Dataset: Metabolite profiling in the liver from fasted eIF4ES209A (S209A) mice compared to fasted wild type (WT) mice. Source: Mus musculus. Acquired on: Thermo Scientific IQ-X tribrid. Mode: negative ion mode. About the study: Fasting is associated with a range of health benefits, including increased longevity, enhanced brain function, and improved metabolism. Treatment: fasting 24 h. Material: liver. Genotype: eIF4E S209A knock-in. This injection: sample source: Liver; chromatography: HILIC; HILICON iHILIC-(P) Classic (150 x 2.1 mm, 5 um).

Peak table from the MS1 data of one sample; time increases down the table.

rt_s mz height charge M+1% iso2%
94 721.480 9.4e4 - - -
94 594.341 9.3e4 - - -
94 303.675 9.1e4 - - -
94 484.274 8.9e4 - - -
94 359.208 8.9e4 - - -
94 260.133 8.6e4 - - -
94 90.951 8.5e4 - - -
94 823.561 8.3e4 - - -
94 594.378 8.2e4 - - -
94 261.135 8.2e4 - - -
94 814.523 8.1e4 1 44 -
94 301.202 7.4e4 - - -
94 294.158 7.4e4 - - -
94 643.289 7.3e4 - - -
94 345.228 7.0e4 - - -
94 259.191 6.8e4 - - -
94 258.129 6.7e4 - - -
94 447.312 6.6e4 - - -
94 215.092 6.5e4 - - -
94 294.654 6.5e4 - - -
94 364.688 6.0e4 - - -
94 838.523 5.9e4 - - -
94 850.560 5.9e4 - - -
94 90.953 5.6e4 - - -
94 341.197 5.5e4 - - -
94 309.207 5.3e4 - - -
94 754.539 5.2e4 - - -
94 832.572 5.0e4 - - -
94 847.558 4.6e4 - - -
94 91.062 4.0e4 - - -
94 826.562 4.0e4 - - -
94 669.454 3.9e4 - - -
94 469.296 3.4e4 - - -
96 285.126 2.0e5 - - -
96 93.035 1.2e5 - - -
96 303.218 1.1e5 - - -
96 296.667 6.7e4 - - -
96 802.559 6.2e4 - - -
96 542.252 5.5e4 - - -
96 111.082 4.9e4 - - -
96 297.207 4.7e4 - - -
97 201.150 1.7e5 - - -
97 650.404 8.3e4 - - -
97 374.176 7.9e4 - - -
97 148.100 7.8e4 - - -
99 222.119 1.7e5 2 29 -
99 122.976 1.4e5 - - -
99 792.536 1.4e5 1 39 -
99 404.186 1.2e5 - - -
99 127.076 8.7e4 - - -
99 636.388 8.7e4 - - -
99 356.244 6.9e4 - - -
99 337.166 3.2e4 - - -
99 122.072 3.1e4 - - -
100 148.956 2.0e5 - - -
100 166.888 1.8e5 - - -
100 226.892 1.7e5 - - -
100 357.681 1.5e5 2 39 -
100 142.602 1.3e5 - - -
100 321.182 1.2e5 2 39 -
100 184.098 1.0e5 - - -
100 213.785 9.9e4 - - -
100 445.244 7.9e4 - - -
100 426.250 6.1e4 - - -
100 318.692 6.0e4 - - -
100 585.305 5.9e4 - - -
100 339.218 3.4e4 - - -
100 643.370 2.7e4 - - -
102 289.166 2.4e5 - - -
102 517.317 2.2e5 - - -
102 91.030 1.8e5 - - -
102 675.339 1.7e5 1 45 -
102 474.689 1.5e5 2 45 -
102 504.228 1.4e5 - - -
102 142.070 1.2e5 - - -
102 186.060 1.1e5 - - -
102 199.007 1.1e5 - - -
102 510.253 1.1e5 - - -
102 263.140 8.4e4 - - -
102 485.682 8.4e4 2 51 -
102 85.004 7.8e4 - - -
102 475.696 7.8e4 - - -
102 948.371 7.1e4 - - -
102 390.171 5.0e4 - - -
102 96.009 3.2e4 - - -
103 473.682 1.8e5 2 51 -
103 154.051 1.7e5 - - -
103 461.682 1.4e5 2 58 -
103 229.156 1.3e5 - - -
103 763.561 1.3e5 1 56 -
103 305.187 1.2e5 - - -
103 167.108 8.1e4 - - -
103 287.150 7.6e4 - - -
103 263.131 7.2e4 - - -
103 387.172 6.4e4 - - -
103 364.188 5.1e4 - - -
103 173.082 4.9e4 - - -
103 950.385 4.3e4 - - -
103 110.025 3.8e4 - - -
103 924.371 3.7e4 - - -
